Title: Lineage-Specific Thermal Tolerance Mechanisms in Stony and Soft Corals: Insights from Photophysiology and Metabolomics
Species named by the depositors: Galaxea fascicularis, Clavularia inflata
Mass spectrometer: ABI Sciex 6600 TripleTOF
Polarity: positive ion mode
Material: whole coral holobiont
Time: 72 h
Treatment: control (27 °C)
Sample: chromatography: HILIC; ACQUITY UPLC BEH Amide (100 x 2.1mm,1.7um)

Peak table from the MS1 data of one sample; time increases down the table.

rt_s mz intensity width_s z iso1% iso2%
151 423.137 2.5e6 11 - - -
151 77.289 1.6e6 4 - - -
151 745.580 1.2e6 4 - - -
152 127.087 1.3e7 7 - - -
152 230.248 1.1e7 3 - - -
152 75.621 6.0e6 5 - - -
152 75.956 4.1e6 3 - - -
152 370.161 3.4e6 3 - - -
152 73.839 3.1e6 5 - - -
152 75.732 2.6e6 5 - - -
152 607.182 2.2e6 4 - - -
152 75.508 2.2e6 5 - - -
152 143.036 2.1e6 13 - - -
152 78.959 2.0e6 7 - - -
152 854.664 1.9e6 6 - - -
152 188.093 1.8e6 15 - - -
152 608.188 1.7e6 3 - - -
152 992.593 1.6e6 8 - - -
152 85.051 1.6e6 10 - - -
152 73.951 1.4e6 3 - - -
153 662.535 1.5e7 6 1 40 -
153 74.399 6.4e6 4 - - -
153 77.402 5.2e6 5 - - -
153 724.550 4.9e6 5 1 51 -
153 717.320 3.2e6 3 - - -
153 74.175 2.9e6 6 - - -
153 544.360 2.4e6 3 - - -
153 77.513 2.2e6 5 - - -
153 78.511 1.9e6 6 - - -
153 78.735 1.8e6 5 - - -
153 75.844 1.5e7 4 - - -
153 75.956 7.3e6 3 - - -
153 774.623 7.0e6 13 - - -
153 499.314 6.4e6 3 - - -
153 142.098 6.3e6 5 - - -
153 115.123 4.6e6 4 - - -
153 70.948 4.5e6 3 - - -
153 402.187 1.7e6 7 - - -
153 94.065 1.3e6 5 - - -
153 206.077 1.3e6 7 - - -
154 686.536 9.0e6 5 1 44 -
154 72.841 8.1e6 4 - - -
154 634.504 4.2e6 6 1 56 -
154 102.128 4.1e6 4 - - -
154 72.282 3.8e6 4 - - -
154 684.520 3.4e6 6 - - -
154 646.505 2.8e6 5 - - -
154 72.393 1.9e6 3 - - -
154 70.724 1.7e6 5 - - -
154 319.113 1.3e6 3 - - -
155 712.550 1.3e7 5 1 49 -
155 206.046 9.6e6 6 - - -
155 660.522 5.2e6 9 1 51 -
155 72.728 4.0e6 5 - - -
155 287.163 3.0e6 3 - - -
155 259.129 2.2e6 12 - - -
155 76.506 1.5e6 3 - - -
155 74.510 1.4e6 3 - - -
155 183.061 9.4e6 16 - - -
155 72.506 8.2e6 6 - - -
155 299.163 8.0e6 5 - - -
155 70.949 7.0e6 3 - - -
155 672.520 5.5e6 5 1 42 -
155 768.634 3.9e6 5 - - -
155 72.617 3.7e6 5 - - -
155 401.102 3.4e6 4 - - -
155 685.524 3.1e6 5 - - -
155 596.159 2.6e6 3 - - -
155 201.087 2.6e6 6 - - -
155 804.670 2.5e6 10 1 60 -
155 584.159 2.4e6 3 - - -
155 72.953 2.3e6 3 - - -
155 144.032 2.3e6 11 - - -
155 97.991 1.8e6 9 - - -
155 126.022 1.7e6 7 - - -
155 123.040 1.3e6 7 - - -
155 133.076 1.3e6 4 - - -
156 610.504 1.3e7 7 1 47 -
156 142.035 1.3e7 12 - - -
156 181.028 1.3e7 15 - - -
156 71.284 7.4e6 5 - - -
156 311.163 7.0e6 4 - - -
156 688.492 5.5e6 4 - - -
156 158.012 5.2e6 13 - - -
156 235.092 5.1e6 3 - - -
156 790.656 5.0e6 7 1 42 -
156 620.488 3.9e6 5 - - -
156 802.655 3.6e6 9 1 50 -
156 804.254 3.5e6 4 1 49 -
156 413.102 2.9e6 3 - - -
156 222.020 2.5e6 5 - - -
156 74.949 1.8e6 3 - - -
156 71.395 1.5e6 3 - - -
156 608.490 1.4e6 3 - - -
156 758.590 1.3e6 6 - - -
156 670.503 1.3e6 4 - - -
156 801.645 1.1e6 5 - - -
157 124.024 1.1e7 14 - - -
157 740.603 4.8e6 3 1 37 -
157 98.975 4.8e6 13 - - -
157 98.096 4.5e6 5 - - -
157 71.060 3.7e6 6 - - -
157 1002.614 3.5e6 3 - - -
157 160.045 2.8e6 11 - - -
157 385.274 2.4e6 7 - - -
157 788.639 2.3e6 12 - - -
157 844.605 1.1e7 7 1 49 18
157 661.483 6.0e6 5 1 47 -
157 458.177 5.4e6 4 - - -
157 89.060 4.1e6 3 - - -
157 1003.616 3.6e6 5 1 54 -
157 234.020 3.3e6 5 - - -
157 662.418 2.7e6 3 - - -
157 378.129 2.1e6 5 - - -
157 766.655 1.4e6 6 - - -
158 762.624 1.0e7 6 1 54 21
158 177.112 9.7e6 3 - - -
158 265.165 9.0e6 3 - - -
158 364.269 6.7e6 3 - - -
158 133.086 3.8e6 3 - - -
158 800.641 2.3e6 9 - - -
158 392.313 2.2e6 3 - - -
158 647.466 2.2e6 3 - - -
158 159.017 1.7e6 20 - - -
158 663.498 1.7e6 4 - - -
158 213.113 1.7e6 25 - - -
159 738.624 6.1e6 9 1 57 -
159 712.571 4.1e6 3 1 52 -
159 988.598 4.0e6 4 1 74 -
159 615.441 4.0e6 4 - - -
159 686.476 4.0e6 3 - - -
159 608.467 3.7e6 3 - - -
159 752.639 3.7e6 7 1 54 -
159 744.578 3.1e6 8 1 64 -
159 734.556 2.6e6 13 - - -
159 70.384 2.3e6 3 - - -
159 761.611 2.1e6 11 - - -
159 830.589 2.1e6 5 - - -
159 596.488 2.0e6 6 - - -
159 138.066 1.2e6 3 - - -
159 732.577 1.0e7 7 1 42 -
159 285.221 7.5e6 5 1 22 -
159 736.608 6.6e6 8 1 53 -
159 267.211 6.3e6 5 - - -
159 617.456 5.7e6 4 1 51 -
159 997.527 4.0e6 5 - - -
159 70.608 3.3e6 4 - - -
159 582.451 3.2e6 3 - - -
159 161.132 3.1e6 6 - - -
159 772.609 3.1e6 20 1 52 -
159 201.164 2.6e6 4 - - -
159 171.117 2.5e6 5 - - -
159 742.563 2.3e6 7 - - -
159 108.512 2.1e6 3 - - -
159 493.280 2.0e6 8 - - -
159 159.117 2.0e6 5 - - -
159 169.101 1.9e6 5 - - -
159 344.145 1.8e6 9 - - -
159 182.033 1.5e6 19 - - -
159 213.164 1.5e6 5 - - -
159 199.148 1.5e6 3 - - -
159 118.065 1.4e6 6 - - -
159 693.309 1.4e6 9 - - -
159 168.081 1.3e6 4 - - -
159 197.132 1.3e6 3 - - -
160 734.593 1.5e7 5 1 44 -
160 132.102 1.0e7 5 - - -
160 101.107 8.9e6 4 - - -
160 962.584 6.4e6 5 1 48 -
160 580.436 5.5e6 3 - - -
160 257.190 5.2e6 5 - - -
160 464.337 3.9e6 7 - - -
160 239.179 3.2e6 6 - - -
160 740.639 3.0e6 7 1 45 -
160 621.451 3.0e6 3 - - -
160 351.253 2.7e6 7 - - -
160 754.655 2.6e6 7 - - -
160 91.054 2.5e6 7 - - -
160 173.132 2.4e6 6 - - -
160 185.132 2.4e6 3 - - -
160 730.562 2.3e6 9 - - -
160 175.148 2.2e6 5 - - -
160 716.547 2.0e6 12 - - -
160 361.201 1.9e6 3 - - -
160 183.117 1.7e6 4 - - -
160 584.490 1.6e6 3 - - -
160 70.719 1.5e6 3 - - -
161 953.523 1.5e7 4 1 62 -
161 724.608 1.4e7 7 1 41 -
161 337.274 8.1e6 5 1 20 -
161 241.195 7.2e6 6 1 21 -
161 369.129 6.6e6 5 - - -
161 539.289 5.6e6 3 - - -
161 325.139 5.0e6 4 - - -
161 309.242 4.5e6 6 - - -
161 279.098 3.3e6 4 - - -
161 589.425 3.2e6 4 1 61 -
161 587.229 3.0e6 5 - - -
161 702.470 2.9e6 3 - - -
161 356.134 2.7e6 3 - - -
161 792.577 2.6e6 11 - - -
161 245.113 2.5e6 5 - - -
161 650.440 2.0e6 3 - - -
161 423.137 1.8e6 4 - - -
161 307.226 1.8e6 4 - - -
161 488.188 1.7e6 3 - - -
161 763.591 1.4e6 7 - - -
161 105.070 1.3e6 5 - - -
161 313.274 1.1e7 5 1 22 -
161 680.546 1.0e7 8 1 48 -
161 613.482 1.0e7 4 1 39 -
161 718.561 8.7e6 13 1 61 -
161 726.624 7.4e6 7 1 50 12
161 259.206 7.1e6 5 1 25 -
161 591.441 7.0e6 4 1 40 -
161 706.562 6.5e6 5 1 50 -
161 579.278 5.2e6 4 - - -
161 964.599 4.8e6 4 1 42 -
161 971.511 3.4e6 4 1 79 -
161 684.540 3.3e6 4 1 45 -
161 574.326 3.1e6 3 - - -
161 593.456 2.8e6 4 - - -
161 690.369 2.4e6 10 - - -
161 297.144 2.3e6 4 - - -
161 105.621 2.1e6 3 - - -
161 688.354 2.0e6 8 - - -
161 595.246 2.0e6 3 - - -
161 652.516 1.9e6 10 - - -
161 261.221 1.8e6 3 - - -
161 349.237 1.6e6 5 - - -
161 215.179 1.2e6 7 - - -
162 518.421 9.7e6 4 1 35 -
162 712.607 7.0e6 8 1 44 -
162 318.300 6.6e6 6 1 18 -
162 234.171 5.8e6 3 - - -
162 692.546 4.5e6 6 1 54 -
162 615.498 4.3e6 5 1 42 -
162 704.546 3.6e6 6 1 43 -
162 409.220 2.3e6 3 - - -
162 550.180 2.2e6 4 - - -
162 146.081 1.4e6 16 - - -
163 609.198 1.5e7 4 1 49 23
163 666.531 1.1e7 6 1 47 -
163 650.225 6.5e6 4 1 47 -
163 670.525 4.3e6 4 1 40 -
163 549.178 3.7e6 4 - - -
163 311.258 3.7e6 5 - - -
163 379.209 3.6e6 5 - - -
163 930.613 3.5e6 4 1 45 -
163 587.467 3.4e6 4 - - -
163 589.483 3.4e6 3 - - -
163 926.583 3.1e6 4 - - -
163 585.451 3.0e6 4 1 48 -
163 608.190 3.0e6 5 - - -
163 591.187 2.9e6 6 - - -
163 928.597 2.8e6 4 1 56 -
163 935.569 2.7e6 3 - - -
163 631.181 2.5e6 3 - - -
163 933.554 1.9e6 3 - - -
163 512.468 1.8e6 3 - - -
163 678.531 1.8e6 13 - - -
163 931.539 1.7e6 4 - - -
163 499.341 1.6e6 5 - - -
163 77.398 1.4e6 5 - - -
163 698.591 1.3e7 8 1 43 9
163 100.076 1.0e7 17 - - -
163 690.531 3.4e6 5 - - -
163 801.606 1.6e6 9 - - -
163 932.627 1.5e6 3 - - -
163 225.113 1.4e6 6 - - -
163 138.066 1.1e6 17 - - -
164 115.958 6.4e6 27 - - -
164 295.238 5.8e6 3 - - -
164 640.516 2.9e6 7 1 43 -
164 305.134 2.8e6 13 - - -
164 198.011 1.9e6 26 - - -
164 174.077 1.5e6 19 - - -
164 138.103 1.3e6 18 - - -
164 166.072 1.1e6 4 - - -
165 156.984 1.1e7 27 - - -
165 502.390 3.9e6 3 - - -
165 82.065 3.8e6 22 - - -
165 302.081 2.4e6 3 - - -
165 484.436 2.0e6 3 - - -
165 361.161 1.7e6 4 - - -
165 638.500 1.6e6 5 - - -
165 285.242 1.3e6 4 - - -
165 154.980 1.2e6 25 - - -
165 252.904 1.2e6 19 - - -
165 409.292 1.3e7 2 - - -
165 504.405 1.2e7 3 1 33 -
165 670.562 9.5e6 13 1 40 10
165 234.041 7.8e6 5 - - -
165 158.981 4.0e6 28 - - -
165 275.055 3.2e6 5 - - -
165 454.389 1.9e6 5 - - -
165 832.593 1.5e6 3 - - -
166 383.145 1.4e7 23 1 20 -
166 397.161 1.2e7 5 1 19 -
166 315.196 6.1e6 4 - - -
166 298.188 3.5e6 4 - - -
166 351.119 3.2e6 4 - - -
166 371.145 2.9e6 3 - - -
166 258.097 2.0e6 7 - - -
166 267.098 1.9e6 18 - - -
166 290.124 1.8e6 3 - - -
166 738.553 1.5e6 3 - - -
166 342.130 1.5e6 4 - - -
166 470.421 1.5e6 3 - - -
166 250.015 1.5e6 4 - - -
166 321.156 1.4e6 13 - - -
166 356.144 1.4e6 6 - - -
166 174.995 1.3e6 26 - - -
166 230.140 1.2e6 17 - - -
167 521.330 7.1e6 3 1 34 -
167 676.491 4.5e6 6 1 43 -
167 117.955 2.1e6 21 - - -
167 152.983 1.6e6 25 - - -
167 472.342 5.4e6 3 - - -
167 476.374 5.3e6 3 - - -
167 265.082 1.2e6 15 - - -
168 519.314 1.5e6 3 - - -
168 272.113 1.4e6 5 - - -
168 377.305 1.3e6 13 - - -
169 387.140 1.0e7 4 1 17 -
169 442.389 1.0e7 3 1 27 -
169 448.342 8.4e6 6 1 31 -
169 579.282 3.2e6 3 - - -
169 113.035 2.7e6 7 - - -
169 574.326 2.7e6 3 - - -
169 820.666 2.7e6 7 1 51 -
169 608.429 1.3e6 5 - - -
169 226.134 3.7e6 2 - - -
169 806.651 3.0e6 5 1 52 -
169 818.650 2.0e6 7 1 46 -
170 311.124 1.5e6 9 - - -
170 355.114 1.1e6 7 - - -
171 792.635 1.2e7 5 1 52 20
171 426.358 3.8e6 3 - - -
171 446.327 2.9e6 3 - - -
171 414.358 1.3e7 3 1 30 -
171 684.576 9.0e6 15 1 44 -
171 778.619 3.9e6 6 1 53 22
171 464.214 3.4e6 3 - - -
171 240.087 1.2e6 5 - - -
171 480.332 1.1e6 9 - - -
172 188.139 1.4e7 3 - - -
172 654.532 7.9e6 17 1 39 -
172 764.603 7.4e6 7 1 50 -
172 412.342 2.9e6 3 - - -
172 424.342 2.7e6 3 - - -
172 636.460 2.2e6 5 - - -
172 71.717 1.8e6 3 - - -
172 572.145 1.6e6 5 - - -
172 168.066 1.5e6 13 - - -
172 543.230 1.5e6 10 - - -
172 286.092 1.4e6 3 - - -
172 574.142 1.2e6 5 - - -
173 279.243 1.1e7 3 1 16 -
173 656.546 7.1e6 5 1 43 -
173 156.150 5.6e6 4 - - -
173 738.587 2.8e6 8 1 46 -
173 750.587 2.6e6 5 1 51 -
173 591.377 2.2e6 4 - - -
173 245.113 2.2e6 7 - - -
173 116.071 2.0e6 9 - - -
173 172.087 1.3e6 76 - - -
173 710.557 1.3e6 12 1 60 -
173 158.071 1.3e6 19 - - -
173 119.035 1.2e6 3 - - -
173 724.572 1.1e6 6 - - -
173 138.043 1.4e7 5 1 7 -
173 71.606 1.4e7 3 - - -
173 159.028 8.5e6 3 - - -
173 71.718 5.7e6 2 - - -
173 660.447 3.6e6 3 1 48 -
173 398.326 3.5e6 3 - - -
173 642.531 3.0e6 7 1 40 71
173 607.183 2.8e6 6 1 63 -
173 71.605 2.5e6 3 - - -
173 273.084 2.1e6 2 - - -
173 236.019 1.8e6 3 - - -
173 110.035 1.6e6 5 - - -
173 114.066 1.4e6 9 - - -
173 472.193 1.3e6 5 - - -
173 225.123 1.3e6 16 - - -
173 643.443 1.2e6 3 - - -
173 150.103 1.1e6 15 - - -
174 736.572 3.1e6 11 1 59 -
174 642.436 1.8e6 3 - - -
174 224.093 1.3e6 5 - - -
175 386.326 1.0e7 3 1 24 -
175 221.095 4.4e6 5 - - -
175 628.515 2.0e6 3 - - -
175 522.379 1.9e6 3 - - -
175 394.296 1.2e6 3 - - -
175 531.375 4.9e6 9 1 34 -
175 365.302 4.7e6 3 - - -
175 384.311 1.8e6 4 - - -
175 84.081 1.3e6 20 - - -
